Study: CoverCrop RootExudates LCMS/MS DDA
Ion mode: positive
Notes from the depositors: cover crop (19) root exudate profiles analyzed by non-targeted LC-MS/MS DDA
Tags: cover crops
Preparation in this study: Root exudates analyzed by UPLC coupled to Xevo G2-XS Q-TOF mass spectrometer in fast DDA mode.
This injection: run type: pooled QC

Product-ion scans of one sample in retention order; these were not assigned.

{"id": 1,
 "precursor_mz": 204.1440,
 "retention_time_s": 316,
 "Mz": [188.1498, 174.1299, 161.1220, 160.1212, 160.1108, 160.0094, 148.0389, 147.1032, 146.0967, 144.0800, 141.9970, 134.0968, 132.0827, 130.0272],
 "i": [31, 127, 33, 96, 131, 30, 81, 95, 1000, 46, 48, 97, 60, 81]}

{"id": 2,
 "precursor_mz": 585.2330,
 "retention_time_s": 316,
 "Mz": [438.2394, 437.2356],
 "i": [94, 1000]}

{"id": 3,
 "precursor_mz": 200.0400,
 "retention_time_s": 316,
 "Mz": [157.0862, 156.0815, 155.0694, 154.0667, 129.0729, 128.0653, 128.0567, 127.0601, 127.0519, 122.0264, 103.0574, 103.0513, 78.0420, 78.0374],
 "i": [46, 387, 52, 1000, 30, 43, 46, 44, 44, 42, 114, 56, 19, 75]}

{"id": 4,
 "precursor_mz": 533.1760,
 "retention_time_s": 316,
 "Mz": [515.1393, 476.7241, 475.1639, 475.1496, 414.2315, 399.1234, 389.0530, 371.2243, 286.0789, 249.0747, 229.1050, 207.0697, 207.0596, 174.1563],
 "i": [754, 542, 677, 699, 551, 1000, 534, 483, 844, 483, 492, 887, 677, 483]}

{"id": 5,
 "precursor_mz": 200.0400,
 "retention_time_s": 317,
 "Mz": [198.0618, 157.0832, 156.0813, 155.0826, 155.0683, 154.0663, 129.0692, 128.0628, 127.0547, 122.0237, 115.0551, 103.0621, 103.0532, 78.0342],
 "i": [38, 27, 475, 32, 152, 1000, 29, 68, 54, 36, 24, 33, 98, 46]}

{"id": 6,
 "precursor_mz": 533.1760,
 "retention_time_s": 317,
 "Mz": [509.4945, 489.1796, 476.1650, 475.1663, 475.1448, 457.1468, 406.8504, 374.1982, 265.1020, 247.1068, 207.0634, 172.1403, 155.1289, 149.0202],
 "i": [464, 409, 331, 942, 681, 542, 355, 373, 331, 313, 1000, 325, 313, 343]}

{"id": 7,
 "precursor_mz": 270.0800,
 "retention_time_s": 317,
 "Mz": [252.1626, 212.0838, 171.0602, 154.0682, 153.0576, 152.0721, 151.1227, 151.0727, 143.0627, 142.0965, 132.0961, 125.0579, 124.0746, 92.0629],
 "i": [162, 249, 1000, 176, 213, 240, 215, 154, 179, 410, 185, 472, 477, 180]}

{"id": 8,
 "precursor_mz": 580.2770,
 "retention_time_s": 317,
 "Mz": [546.2638, 545.2557, 415.2466, 263.0947, 207.0635, 193.0583, 193.0476, 177.1147, 149.0206, 133.0927, 133.0847, 89.0656, 89.0583, 87.0477],
 "i": [103, 155, 139, 107, 94, 95, 237, 599, 143, 490, 1000, 140, 437, 109]}

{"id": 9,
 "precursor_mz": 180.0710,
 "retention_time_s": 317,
 "Mz": [153.0653, 152.0561, 151.0567, 140.0493, 121.0997, 121.0321, 105.0793, 98.9660, 98.0632, 98.0286, 95.0761, 83.0511, 70.0260, 57.9345],
 "i": [244, 277, 399, 366, 268, 256, 554, 1000, 268, 414, 445, 317, 451, 244]}

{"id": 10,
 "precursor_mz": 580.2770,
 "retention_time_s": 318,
 "Mz": [580.2720, 545.2601, 543.7245, 414.7069, 265.1086, 207.0684, 193.0563, 193.0466, 177.1194, 177.1125, 149.0242, 133.0880, 112.1134, 89.0612],
 "i": [500, 179, 171, 140, 281, 296, 175, 156, 200, 199, 156, 1000, 187, 453]}

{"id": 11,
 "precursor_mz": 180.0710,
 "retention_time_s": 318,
 "Mz": [153.0641, 152.0620, 152.0535, 139.0433, 134.1049, 129.0679, 123.0794, 121.0714, 113.0418, 98.9617, 98.0207, 80.0585, 70.0270, 55.0588],
 "i": [242, 708, 292, 185, 382, 210, 184, 249, 178, 1000, 541, 452, 287, 210]}

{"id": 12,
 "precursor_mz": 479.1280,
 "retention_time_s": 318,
 "Mz": [421.1103, 375.1046, 305.0996, 287.0889, 273.0940, 266.1105, 265.1072, 255.0851, 247.0582, 215.0526, 208.0691, 207.0656, 179.0317, 149.0235],
 "i": [65, 191, 77, 55, 37, 121, 1000, 54, 68, 98, 36, 457, 182, 291]}

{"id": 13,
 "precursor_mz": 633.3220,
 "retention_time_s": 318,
 "Mz": [133.0867],
 "i": [1000]}

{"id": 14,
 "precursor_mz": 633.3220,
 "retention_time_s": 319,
 "Mz": [133.0886, 89.0602],
 "i": [1000, 737]}

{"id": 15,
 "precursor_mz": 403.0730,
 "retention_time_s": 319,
 "Mz": [321.1519, 321.1350, 303.1824, 303.1339, 265.1083, 257.1270, 255.0868, 229.0547, 229.0460, 221.0558, 207.0678, 197.0429, 157.0465, 149.0243],
 "i": [119, 112, 77, 244, 199, 86, 128, 72, 169, 75, 399, 101, 68, 1000]}

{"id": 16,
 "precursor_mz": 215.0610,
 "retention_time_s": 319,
 "Mz": [188.1410, 186.1278, 185.1173, 172.1139, 172.1053, 156.0891, 147.1032, 132.0848, 129.0698, 129.0526, 111.0444, 99.0116, 91.0637, 87.0473],
 "i": [208, 794, 319, 401, 232, 338, 285, 246, 223, 229, 1000, 448, 238, 305]}

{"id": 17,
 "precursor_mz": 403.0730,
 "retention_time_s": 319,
 "Mz": [321.1559, 304.0485, 303.1371, 266.1195, 265.1132, 258.1311, 257.1307, 255.0893, 247.0581, 229.0490, 208.0760, 207.0662, 150.0278, 149.0240],
 "i": [161, 71, 310, 69, 304, 69, 133, 120, 135, 233, 110, 841, 101, 1000]}

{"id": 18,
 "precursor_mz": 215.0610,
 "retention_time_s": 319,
 "Mz": [200.1408, 199.1311, 188.0531, 186.1322, 186.1222, 184.1107, 172.1181, 172.1079, 134.1018, 132.0881, 129.0561, 111.0450, 99.0092, 71.0168],
 "i": [475, 316, 191, 1000, 436, 185, 671, 781, 188, 204, 418, 729, 528, 217]}

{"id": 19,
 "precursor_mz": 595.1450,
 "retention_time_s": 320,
 "Mz": [577.1630, 479.1495, 461.1355, 421.1275, 421.1074, 403.1082, 381.1271, 363.0696, 273.0966, 265.1095, 229.0515, 229.0449, 207.0637, 179.0300],
 "i": [373, 419, 356, 424, 807, 647, 328, 1000, 363, 642, 387, 880, 914, 477]}

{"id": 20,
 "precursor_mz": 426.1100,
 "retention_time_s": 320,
 "Mz": [380.2894, 344.1640, 326.2787, 268.2266, 268.2095, 234.1984, 213.1930, 210.1500, 207.0677, 157.0513, 149.0251, 115.0932, 114.0918, 100.1125],
 "i": [149, 162, 200, 190, 237, 151, 233, 219, 432, 129, 334, 145, 1000, 137]}

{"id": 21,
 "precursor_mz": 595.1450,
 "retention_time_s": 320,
 "Mz": [563.6816, 537.2854, 479.1553, 456.2857, 421.1134, 403.0981, 363.0743, 363.0594, 230.0450, 229.0579, 229.0448, 215.0520, 207.0625, 179.0358],
 "i": [373, 202, 710, 249, 647, 1000, 632, 405, 354, 316, 811, 241, 489, 360]}

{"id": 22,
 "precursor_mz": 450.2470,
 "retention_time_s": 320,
 "Mz": [433.2628, 379.3031, 368.1611, 273.0938, 257.0843, 165.0195, 149.0290, 133.0871, 124.0806, 111.0768, 102.0674, 89.0611, 87.0420, 80.0559],
 "i": [293, 397, 337, 316, 238, 256, 409, 876, 274, 290, 891, 1000, 253, 527]}

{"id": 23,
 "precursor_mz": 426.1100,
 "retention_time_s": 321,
 "Mz": [342.2725, 268.7154, 212.1711, 210.1500, 209.1685, 209.1613, 208.0704, 207.0646, 182.1560, 179.1161, 149.0238, 148.1219, 114.0999, 114.0917],
 "i": [177, 257, 230, 210, 309, 180, 236, 236, 198, 269, 432, 173, 327, 1000]}

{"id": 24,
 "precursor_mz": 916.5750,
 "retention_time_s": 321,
 "Mz": [916.5696, 900.5758, 900.5456, 899.5610, 899.5320, 573.3511, 451.1511, 309.1938, 177.1129, 175.1036, 133.0907, 133.0840, 131.0765, 131.0661],
 "i": [1000, 88, 83, 175, 267, 55, 48, 45, 90, 93, 86, 70, 45, 44]}

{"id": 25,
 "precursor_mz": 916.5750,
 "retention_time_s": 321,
 "Mz": [916.5842, 910.3571, 900.5587, 900.5245, 899.5545, 899.5284, 750.5758, 668.3436, 608.2280, 562.6070, 516.1055, 372.0652, 178.1178, 133.0881],
 "i": [1000, 66, 124, 69, 179, 140, 149, 78, 86, 89, 83, 121, 124, 133]}

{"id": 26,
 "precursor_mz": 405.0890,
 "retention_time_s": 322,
 "Mz": [305.1032, 287.0931, 265.1095, 257.0953, 248.0633, 247.0588, 207.0670, 199.0645, 171.0074, 159.0765, 159.0660, 149.0236, 101.0285, 101.0230],
 "i": [94, 52, 352, 47, 66, 1000, 189, 34, 35, 43, 203, 290, 49, 121]}

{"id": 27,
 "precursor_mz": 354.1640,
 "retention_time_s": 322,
 "Mz": [354.1587, 308.1902, 308.0923, 275.0724, 272.1265, 272.0925, 255.0832, 225.1227, 220.0588, 183.0992, 154.1363, 113.0222, 98.0956, 95.0590],
 "i": [527, 378, 392, 405, 642, 432, 1000, 487, 338, 716, 439, 460, 345, 345]}

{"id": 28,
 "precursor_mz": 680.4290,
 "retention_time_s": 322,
 "Mz": [664.4186, 664.2722, 663.4180, 371.2337, 221.1405, 177.1145, 175.0971, 162.0419, 143.1096, 133.0864, 131.0753, 113.0973, 99.0816, 89.0591],
 "i": [212, 45, 1000, 47, 58, 228, 42, 49, 52, 398, 70, 62, 49, 154]}

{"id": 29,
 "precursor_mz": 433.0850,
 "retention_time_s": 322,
 "Mz": [415.1525, 390.2028, 376.2585, 352.1046, 265.1088, 237.0758, 233.0509, 233.0398, 223.0555, 207.0663, 201.0718, 193.0582, 193.0485, 160.0880],
 "i": [134, 106, 141, 116, 112, 1000, 298, 406, 316, 148, 247, 134, 431, 139]}

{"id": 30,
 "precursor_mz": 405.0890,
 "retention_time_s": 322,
 "Mz": [305.0977, 287.0875, 265.1092, 257.1015, 248.0609, 247.0589, 207.0774, 207.0647, 181.0495, 159.0673, 149.0334, 149.0229, 141.0553, 101.0226],
 "i": [60, 48, 366, 38, 87, 1000, 44, 126, 35, 233, 40, 232, 41, 99]}

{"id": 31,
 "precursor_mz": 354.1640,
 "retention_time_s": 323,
 "Mz": [354.1597, 337.2288, 327.2157, 310.2252, 309.1998, 273.1530, 273.1257, 272.1295, 265.1770, 255.0830, 231.0252, 162.0554, 123.0097, 112.1110],
 "i": [501, 345, 283, 367, 513, 315, 259, 370, 319, 1000, 293, 298, 251, 304]}

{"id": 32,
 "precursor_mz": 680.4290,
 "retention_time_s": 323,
 "Mz": [664.4174, 663.4184, 663.3405, 327.2061, 231.1710, 221.1399, 177.1155, 175.0972, 143.1158, 143.1098, 133.0929, 133.0832, 131.0767, 89.0576],
 "i": [229, 1000, 141, 106, 100, 198, 267, 61, 70, 62, 385, 338, 67, 113]}

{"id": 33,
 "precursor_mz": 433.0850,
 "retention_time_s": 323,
 "Mz": [343.2445, 285.1058, 285.0974, 265.1080, 237.0784, 233.0584, 233.0411, 223.0563, 201.0781, 201.0669, 193.0528, 149.0325, 114.0975, 114.0894],
 "i": [130, 116, 152, 146, 1000, 157, 462, 170, 207, 86, 87, 187, 96, 83]}

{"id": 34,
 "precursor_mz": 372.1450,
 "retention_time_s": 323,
 "Mz": [326.1784, 309.1522, 260.0546, 254.1037, 246.9942, 208.0678, 208.0584, 172.9912, 163.1127, 162.0602, 162.0535, 160.0378, 147.0993, 147.0907],
 "i": [547, 252, 1000, 413, 320, 254, 560, 349, 256, 326, 300, 270, 579, 975]}

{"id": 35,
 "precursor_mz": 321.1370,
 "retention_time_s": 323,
 "Mz": [303.1593, 290.0706, 263.1344, 263.1224, 246.0807, 240.1397, 239.1361, 222.0859, 173.1012, 160.0782, 154.1301, 129.0750, 119.0679, 105.0318],
 "i": [606, 90, 121, 234, 1000, 170, 108, 98, 105, 98, 119, 96, 110, 102]}

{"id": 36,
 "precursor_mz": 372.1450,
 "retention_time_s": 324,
 "Mz": [308.1742, 260.0605, 209.1451, 208.0724, 208.0602, 190.0978, 182.1587, 163.1102, 162.0571, 149.0244, 147.0927, 145.1046, 105.0711, 93.0681],
 "i": [120, 342, 100, 331, 639, 163, 117, 104, 373, 137, 1000, 213, 121, 122]}

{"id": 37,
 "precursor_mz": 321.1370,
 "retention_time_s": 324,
 "Mz": [304.1635, 303.1598, 303.0696, 290.0710, 286.1457, 263.1289, 247.0903, 246.0800, 240.1047, 239.0963, 222.0690, 206.0893, 105.0375, 104.0526],
 "i": [132, 113, 75, 317, 65, 126, 106, 1000, 85, 63, 64, 60, 117, 64]}

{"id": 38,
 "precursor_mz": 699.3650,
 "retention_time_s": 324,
 "Mz": [627.7750, 566.2896, 551.0407, 443.0749, 428.1432, 411.1813, 379.2981, 346.1539, 341.1248, 244.1523, 207.0671],
 "i": [507, 837, 958, 826, 650, 562, 793, 474, 617, 485, 1000]}

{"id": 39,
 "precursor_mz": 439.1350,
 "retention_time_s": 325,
 "Mz": [265.1073, 215.0931, 215.0819, 208.0671, 207.0670, 189.0545, 158.0555, 157.0507, 149.0244, 129.0580, 121.0300, 111.0475, 99.0097, 99.0046],
 "i": [183, 76, 68, 94, 772, 285, 97, 1000, 804, 96, 50, 70, 332, 101]}

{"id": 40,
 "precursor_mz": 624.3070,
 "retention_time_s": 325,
 "Mz": [607.2056, 501.2354, 467.2033, 459.2942, 325.2585, 325.1468, 207.0640, 193.0477, 178.1163, 177.1149, 134.0876, 133.0858, 89.0595, 87.0479],
 "i": [130, 167, 121, 229, 125, 173, 268, 317, 125, 256, 124, 1000, 416, 160]}

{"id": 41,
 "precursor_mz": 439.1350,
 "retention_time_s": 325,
 "Mz": [277.0677, 265.1105, 229.0530, 215.0961, 207.0685, 189.0615, 189.0526, 158.0500, 157.0505, 149.0331, 149.0243, 121.0299, 99.0089, 87.0445],
 "i": [79, 157, 60, 182, 742, 80, 253, 77, 1000, 133, 728, 65, 456, 52]}

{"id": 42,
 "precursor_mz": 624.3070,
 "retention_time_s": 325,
 "Mz": [624.3030, 589.2820, 506.7958, 460.2833, 375.1679, 325.1196, 207.0770, 207.0664, 177.1141, 176.0489, 133.0936, 133.0844, 109.0673, 89.0649],
 "i": [413, 171, 148, 158, 185, 166, 216, 262, 367, 163, 553, 1000, 190, 493]}

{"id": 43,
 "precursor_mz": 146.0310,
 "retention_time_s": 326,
 "Mz": [130.0633, 128.0595, 128.0498, 118.0658, 117.0600, 116.0549, 116.0490, 104.0515, 103.0565, 102.0346, 92.0582, 92.0522, 91.0554, 77.0398],
 "i": [62, 36, 135, 809, 1000, 68, 30, 34, 66, 45, 46, 57, 746, 129]}

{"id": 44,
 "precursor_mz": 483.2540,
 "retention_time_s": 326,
 "Mz": [483.2533, 466.2701, 403.1240, 360.1195, 299.1142, 265.1054, 208.0807, 207.0647, 166.0877, 149.0207, 133.0860, 114.0941, 89.0591, 87.0454],
 "i": [576, 183, 167, 167, 172, 206, 221, 438, 175, 234, 1000, 203, 851, 227]}

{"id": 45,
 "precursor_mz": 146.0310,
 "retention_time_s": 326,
 "Mz": [131.0730, 130.0638, 129.0724, 128.0633, 128.0507, 119.0807, 118.0673, 118.0608, 117.0577, 115.0532, 104.0533, 101.0473, 91.0556, 65.0391],
 "i": [78, 186, 57, 63, 135, 99, 595, 156, 1000, 107, 85, 63, 761, 84]}

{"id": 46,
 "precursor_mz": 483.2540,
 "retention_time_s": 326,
 "Mz": [483.2592, 386.1585, 380.2608, 361.0258, 338.0824, 321.1763, 229.0376, 177.1179, 144.0788, 133.0937, 133.0871, 127.0444, 114.0927, 89.0596],
 "i": [503, 180, 189, 256, 213, 160, 168, 295, 673, 246, 1000, 146, 268, 840]}

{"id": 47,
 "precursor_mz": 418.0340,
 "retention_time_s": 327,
 "Mz": [401.1981, 319.1538, 281.0903, 263.1288, 244.1636, 231.1397, 229.0486, 224.1382, 223.1354, 220.9565, 207.0683, 156.9913, 149.0206, 97.0288],
 "i": [167, 168, 135, 942, 182, 175, 630, 187, 1000, 294, 640, 203, 343, 428]}

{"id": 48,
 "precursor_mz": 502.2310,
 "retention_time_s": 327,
 "Mz": [502.2339, 441.1866, 403.1008, 361.0263, 302.9817, 265.1094, 263.0929, 215.0599, 208.0665, 207.0652, 204.9843, 157.0443, 149.0244, 99.0064],
 "i": [517, 172, 558, 1000, 226, 584, 172, 200, 235, 803, 365, 293, 987, 295]}

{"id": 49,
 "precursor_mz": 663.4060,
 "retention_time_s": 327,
 "Mz": [655.8203, 645.2701, 623.8604, 602.1371, 539.3279, 498.2445, 462.1945, 438.1805, 384.1136, 383.2101, 301.2355, 239.1493, 158.1104, 133.0909],
 "i": [434, 354, 412, 470, 362, 470, 636, 398, 506, 420, 528, 441, 390, 1000]}

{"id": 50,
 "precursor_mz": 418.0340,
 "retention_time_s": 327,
 "Mz": [263.1257, 255.0648, 231.1458, 231.0903, 229.0497, 223.1335, 215.1042, 207.0783, 207.0696, 207.0617, 149.0321, 149.0231, 97.0356, 97.0282],
 "i": [682, 197, 219, 190, 362, 1000, 159, 192, 611, 219, 358, 765, 231, 435]}

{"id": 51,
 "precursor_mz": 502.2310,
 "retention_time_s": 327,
 "Mz": [485.1964, 458.2191, 415.2140, 403.1102, 403.0952, 361.0196, 325.1275, 305.0999, 265.1126, 265.1030, 207.0744, 207.0625, 157.0519, 149.0295],
 "i": [404, 418, 410, 679, 471, 569, 389, 640, 668, 455, 921, 886, 422, 1000]}

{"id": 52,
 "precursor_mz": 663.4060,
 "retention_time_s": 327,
 "Mz": [585.8808, 532.2679, 503.7657, 422.1340, 331.0630, 273.0609, 257.0988, 245.0838, 239.1540, 207.0680, 205.1089, 133.0842, 89.0616, 89.0567],
 "i": [537, 492, 514, 492, 701, 455, 400, 522, 388, 671, 500, 903, 1000, 390]}

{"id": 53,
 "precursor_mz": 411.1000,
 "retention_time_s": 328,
 "Mz": [353.1388, 333.1494, 329.1515, 294.0663, 238.0746, 237.0740, 216.0913, 215.0934, 197.0430, 173.1188, 157.0493, 129.0561, 112.1141, 111.0492],
 "i": [20, 17, 23, 23, 43, 1000, 48, 359, 317, 23, 188, 39, 23, 23]}

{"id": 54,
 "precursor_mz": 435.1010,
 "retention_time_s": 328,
 "Mz": [417.2190, 288.1194, 288.1070, 287.1115, 269.0988, 265.1089, 254.2121, 233.1077, 230.0724, 229.0693, 207.0670, 171.0649, 149.0231, 112.1147],
 "i": [13, 24, 20, 545, 35, 178, 12, 12, 71, 1000, 158, 37, 148, 26]}

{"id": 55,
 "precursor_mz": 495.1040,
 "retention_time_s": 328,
 "Mz": [416.2400, 414.1594, 396.2260, 348.1865, 265.1039, 263.0340, 263.0196, 246.0243, 245.0275, 208.0998, 207.0643, 204.9810, 149.0249, 114.0921],
 "i": [338, 258, 282, 291, 356, 375, 386, 378, 767, 346, 583, 629, 1000, 415]}

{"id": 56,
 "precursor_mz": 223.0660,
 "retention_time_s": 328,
 "Mz": [221.1239, 209.1266, 208.1078, 182.0984, 181.0877, 163.0802, 147.0056, 141.0730, 121.0629, 111.0512, 111.0457, 97.9728, 91.0560, 77.0432],
 "i": [170, 409, 488, 181, 1000, 224, 247, 154, 171, 220, 704, 222, 299, 179]}

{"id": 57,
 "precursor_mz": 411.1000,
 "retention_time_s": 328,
 "Mz": [329.1566, 329.1335, 325.0876, 254.2203, 238.0771, 237.0734, 216.0963, 215.0925, 207.0647, 197.0422, 157.0520, 129.0569, 111.0450, 87.0469],
 "i": [22, 20, 25, 23, 74, 1000, 22, 317, 36, 356, 211, 35, 35, 48]}

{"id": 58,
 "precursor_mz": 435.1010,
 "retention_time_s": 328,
 "Mz": [288.1154, 287.1110, 269.1015, 265.1072, 230.0834, 230.0724, 229.0685, 207.0731, 207.0651, 171.0639, 149.0353, 149.0241, 113.0222],
 "i": [52, 552, 54, 101, 12, 34, 1000, 33, 100, 17, 12, 91, 10]}

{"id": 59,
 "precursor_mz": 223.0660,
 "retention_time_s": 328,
 "Mz": [209.1157, 208.1230, 208.1081, 181.0864, 165.0201, 164.0836, 163.0741, 147.0099, 125.0991, 117.0729, 111.0441, 105.0770, 97.9698, 91.0557],
 "i": [124, 264, 437, 1000, 487, 133, 150, 497, 144, 146, 659, 394, 332, 142]}

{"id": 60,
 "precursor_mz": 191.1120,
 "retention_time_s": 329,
 "Mz": [151.0514, 147.0792, 135.0816, 133.1038, 123.0827, 119.0913, 119.0840, 117.0696, 115.0562, 105.0751, 105.0684, 103.0543, 93.0704, 91.0541],
 "i": [225, 232, 208, 249, 575, 356, 542, 355, 259, 392, 550, 189, 185, 1000]}

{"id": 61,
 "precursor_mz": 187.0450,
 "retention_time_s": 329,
 "Mz": [172.1116, 158.0836, 144.0856, 144.0685, 144.0613, 132.0886, 132.0444, 131.0593, 129.0728, 116.0479, 115.0522, 105.0436, 103.0549, 102.0645],
 "i": [556, 475, 577, 600, 898, 808, 556, 1000, 617, 596, 929, 566, 616, 566]}

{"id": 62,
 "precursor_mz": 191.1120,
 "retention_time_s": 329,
 "Mz": [147.0818, 135.1158, 133.1017, 131.0654, 130.0758, 129.0703, 123.0868, 123.0797, 120.0906, 119.0938, 119.0850, 117.0566, 105.0698, 91.0560],
 "i": [422, 253, 346, 281, 209, 190, 303, 656, 234, 193, 1000, 209, 998, 626]}

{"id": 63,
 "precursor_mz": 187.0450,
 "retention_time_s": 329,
 "Mz": [173.0892, 172.1179, 159.1216, 159.1078, 159.0837, 144.0626, 141.0847, 131.0833, 131.0533, 129.0681, 128.0623, 115.0605, 105.0352, 93.0512],
 "i": [812, 884, 473, 429, 687, 563, 701, 687, 750, 580, 1000, 821, 518, 768]}

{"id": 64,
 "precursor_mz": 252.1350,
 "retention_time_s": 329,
 "Mz": [237.1470, 236.1434, 234.1351, 222.1228, 210.1329, 195.1032, 192.0970, 189.1316, 163.1174, 145.1012, 144.0830, 118.0729, 96.0871, 82.0346],
 "i": [466, 1000, 312, 318, 262, 273, 278, 415, 301, 534, 829, 296, 432, 358]}

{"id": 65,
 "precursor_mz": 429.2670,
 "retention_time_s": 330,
 "Mz": [284.2278, 266.2116, 228.1712, 227.1757, 210.1578, 210.1481, 207.0799, 207.0649, 171.0666, 166.1218, 149.0308, 149.0218, 131.0365, 100.1119],
 "i": [249, 1000, 155, 181, 386, 961, 208, 728, 442, 279, 256, 540, 147, 145]}

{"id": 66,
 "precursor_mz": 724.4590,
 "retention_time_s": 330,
 "Mz": [708.4464, 707.4420, 698.7965, 672.8277, 562.8347, 495.6631, 359.0836, 305.1091, 265.1128, 205.1081, 187.1323, 177.1172, 133.0875, 89.0621],
 "i": [330, 1000, 75, 120, 75, 81, 74, 100, 79, 76, 76, 156, 322, 230]}

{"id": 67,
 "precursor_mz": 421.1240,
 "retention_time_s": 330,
 "Mz": [421.1208, 335.1153, 289.2322, 277.0726, 273.0926, 215.1049, 215.0901, 207.0651, 189.0528, 157.0498, 149.0316, 149.0234, 99.0124, 87.0432],
 "i": [283, 204, 626, 776, 252, 240, 999, 565, 251, 981, 244, 1000, 341, 417]}

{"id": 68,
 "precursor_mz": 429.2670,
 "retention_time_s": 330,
 "Mz": [266.2201, 266.2077, 228.1622, 227.1782, 210.1504, 207.0739, 207.0645, 171.0665, 166.1255, 160.1209, 149.0274, 128.0758, 112.1143, 100.1187],
 "i": [794, 848, 447, 307, 913, 623, 716, 996, 288, 303, 1000, 314, 319, 300]}

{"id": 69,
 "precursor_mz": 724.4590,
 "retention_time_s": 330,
 "Mz": [724.4490, 720.0571, 708.4720, 708.4404, 707.4456, 707.3628, 706.2516, 689.2932, 451.3029, 385.1179, 300.0911, 177.1100, 133.0866, 85.0677],
 "i": [322, 96, 280, 201, 1000, 130, 100, 103, 186, 103, 152, 118, 288, 105]}

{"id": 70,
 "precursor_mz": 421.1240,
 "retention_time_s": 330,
 "Mz": [403.2218, 289.2383, 277.1100, 277.0698, 247.0992, 229.0435, 215.0929, 215.0541, 207.0675, 189.0574, 157.0507, 149.0251, 87.0438, 87.0399],
 "i": [114, 114, 93, 348, 218, 109, 582, 163, 437, 399, 613, 1000, 119, 94]}

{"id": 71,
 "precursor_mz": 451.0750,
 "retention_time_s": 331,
 "Mz": [433.2390, 379.2501, 347.1476, 331.1463, 273.0961, 271.1397, 254.1032, 245.0343, 201.0462, 190.1283, 190.1182, 186.9949, 149.0207, 112.1151],
 "i": [383, 413, 282, 277, 1000, 354, 636, 617, 291, 493, 415, 432, 272, 408]}

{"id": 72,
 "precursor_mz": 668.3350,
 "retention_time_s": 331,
 "Mz": [651.3265, 634.3128, 633.3239, 503.3128, 459.2823, 413.1858, 369.1522, 281.1005, 193.0536, 193.0443, 177.1137, 149.0253, 133.0863, 89.0609],
 "i": [114, 102, 226, 252, 109, 101, 114, 239, 112, 109, 398, 276, 1000, 423]}

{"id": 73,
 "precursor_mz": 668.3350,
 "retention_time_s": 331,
 "Mz": [503.3219, 503.3047, 413.1808, 369.1533, 325.1346, 281.1002, 263.0913, 221.1432, 193.0500, 177.1123, 149.0303, 133.0868, 89.0676, 89.0599],
 "i": [65, 176, 71, 69, 96, 122, 85, 91, 70, 399, 56, 1000, 71, 309]}

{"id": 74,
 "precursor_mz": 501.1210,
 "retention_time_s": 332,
 "Mz": [425.0832, 389.8166, 387.8023, 277.0731, 269.0444, 260.0728, 219.0388, 219.0232, 207.0729, 207.0602, 183.1120, 121.0256, 114.0967, 114.0886],
 "i": [510, 306, 207, 290, 385, 200, 312, 1000, 266, 371, 193, 366, 195, 345]}

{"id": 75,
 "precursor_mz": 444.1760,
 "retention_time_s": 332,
 "Mz": [442.2717, 387.2148, 387.1950, 381.1450, 303.2251, 290.0970, 240.1761, 221.1333, 220.1345, 208.0717, 207.0672, 149.0249, 114.0935, 100.1171],
 "i": [18, 27, 34, 18, 24, 19, 21, 29, 186, 59, 1000, 411, 24, 20]}

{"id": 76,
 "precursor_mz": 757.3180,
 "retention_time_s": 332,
 "Mz": [741.3099, 740.2818, 718.3982, 684.2652, 639.2100, 609.3029, 600.2516, 587.2617, 580.7076, 519.2967, 501.1687, 499.7685, 477.2135, 434.2279],
 "i": [262, 261, 435, 367, 348, 1000, 286, 274, 473, 274, 280, 330, 286, 305]}

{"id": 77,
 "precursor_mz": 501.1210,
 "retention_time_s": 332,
 "Mz": [483.2509, 425.0919, 309.2680, 276.7327, 269.0430, 268.2177, 265.1171, 219.0261, 207.0702, 149.0259, 133.0853, 128.0773, 121.0223, 114.0918],
 "i": [229, 396, 221, 297, 387, 220, 197, 1000, 675, 365, 254, 224, 501, 530]}

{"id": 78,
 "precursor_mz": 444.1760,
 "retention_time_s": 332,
 "Mz": [387.1995, 229.0453, 226.0999, 221.1364, 220.1302, 208.1434, 208.0675, 207.0654, 192.1367, 189.1438, 150.0333, 149.0318, 149.0231, 114.0922],
 "i": [28, 35, 18, 38, 247, 24, 52, 1000, 19, 24, 29, 107, 353, 30]}

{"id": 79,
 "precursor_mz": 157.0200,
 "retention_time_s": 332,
 "Mz": [142.0770, 141.0724, 130.0725, 130.0643, 129.0704, 129.0478, 128.0632, 127.0555, 116.0552, 116.0466, 115.0625, 89.0444, 89.0356, 65.0411],
 "i": [233, 275, 57, 101, 120, 59, 1000, 112, 97, 119, 59, 86, 48, 136]}

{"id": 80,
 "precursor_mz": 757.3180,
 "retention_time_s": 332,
 "Mz": [748.7928, 727.7219, 726.4163, 672.3952, 640.2123, 609.3303, 562.3251, 495.1224, 493.2660, 485.1903, 449.1894, 433.1295, 369.2022, 255.0455],
 "i": [1000, 290, 326, 819, 283, 413, 326, 297, 558, 311, 435, 304, 283, 297]}

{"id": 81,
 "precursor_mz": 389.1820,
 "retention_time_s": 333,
 "Mz": [371.2268, 331.2070, 290.1881, 237.1282, 215.1352, 215.1033, 215.0909, 207.0901, 190.0918, 171.0475, 157.0502, 149.0311, 149.0210, 87.0439],
 "i": [222, 1000, 294, 299, 233, 330, 284, 226, 342, 328, 382, 546, 782, 338]}

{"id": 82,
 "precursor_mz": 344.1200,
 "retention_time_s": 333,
 "Mz": [263.1776, 262.1524, 262.0840, 204.1437, 203.1446, 203.1130, 185.1307, 173.0591, 155.0474, 146.0758, 146.0608, 143.0905, 129.0782, 129.0700],
 "i": [360, 126, 175, 147, 1000, 144, 174, 218, 221, 115, 471, 141, 115, 346]}

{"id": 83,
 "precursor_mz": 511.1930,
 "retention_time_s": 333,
 "Mz": [494.3516, 493.2253, 439.0980, 430.1948, 429.1482, 368.9715, 317.0624, 232.0411, 229.0503, 213.1979, 208.0723, 207.0661, 149.0238, 112.1136],
 "i": [77, 115, 79, 88, 81, 75, 417, 92, 729, 77, 118, 1000, 321, 171]}

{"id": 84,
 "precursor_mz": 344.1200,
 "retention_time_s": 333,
 "Mz": [263.1846, 262.1804, 262.1660, 261.1225, 220.1331, 204.1486, 203.1440, 203.1093, 185.1328, 176.0732, 170.1051, 161.0941, 159.1280, 157.1010],
 "i": [59, 59, 86, 61, 71, 144, 1000, 123, 208, 70, 106, 69, 68, 83]}

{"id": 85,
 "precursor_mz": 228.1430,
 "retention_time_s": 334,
 "Mz": [213.1640, 213.1512, 212.1483, 200.1530, 200.1392, 199.1355, 198.1283, 185.1241, 184.1196, 184.1114, 148.0393, 130.0312],
 "i": [11, 20, 34, 13, 90, 1000, 93, 33, 34, 25, 16, 15]}

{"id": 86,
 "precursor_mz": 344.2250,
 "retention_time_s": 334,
 "Mz": [263.1814, 263.1682, 262.1775, 220.1379, 204.1493, 203.1441, 203.1068, 185.1328, 170.1100, 161.1327, 161.0964, 159.1184, 157.1003, 119.0845],
 "i": [42, 30, 54, 54, 88, 1000, 106, 225, 47, 26, 70, 32, 61, 23]}

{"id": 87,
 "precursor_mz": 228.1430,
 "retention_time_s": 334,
 "Mz": [213.1652, 213.1510, 212.1535, 212.1414, 200.1401, 199.1360, 198.1388, 198.1274, 186.1272, 185.1207, 184.1209, 184.1115, 172.1187, 130.0748],
 "i": [16, 80, 41, 64, 111, 1000, 35, 50, 20, 40, 33, 23, 20, 11]}

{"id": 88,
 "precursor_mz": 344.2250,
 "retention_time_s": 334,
 "Mz": [263.1732, 262.1821, 220.1360, 220.1274, 204.1463, 203.1434, 203.1055, 185.1348, 170.1079, 161.1371, 161.0988, 157.1020, 145.1018, 119.0844],
 "i": [33, 70, 53, 22, 133, 1000, 84, 221, 66, 33, 75, 59, 36, 26]}

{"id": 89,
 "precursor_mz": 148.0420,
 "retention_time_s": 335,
 "Mz": [133.0542, 121.0660, 121.0107, 117.0670, 117.0564, 105.0570, 104.0514, 102.0296, 92.0539, 91.0595, 90.0471, 89.0395, 78.0456, 77.0407],
 "i": [397, 27, 53, 41, 248, 374, 1000, 28, 29, 79, 237, 165, 39, 44]}

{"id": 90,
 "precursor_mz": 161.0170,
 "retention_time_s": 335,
 "Mz": [144.0456, 133.0532, 132.0437, 128.0593, 117.0597, 116.0582, 116.0486, 115.0498, 105.0630, 105.0527, 104.0499, 89.0419, 78.0469, 77.0409],
 "i": [218, 42, 72, 31, 47, 81, 124, 33, 36, 74, 1000, 25, 47, 39]}

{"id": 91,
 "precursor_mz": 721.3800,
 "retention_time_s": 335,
 "Mz": [704.3104, 703.2354, 678.3139, 632.2168, 572.2648, 571.6944, 571.0198, 565.2885, 464.2282, 438.7191, 394.2071, 174.1510, 172.1409, 149.0233],
 "i": [786, 528, 550, 786, 629, 1000, 562, 932, 528, 707, 663, 888, 494, 562]}
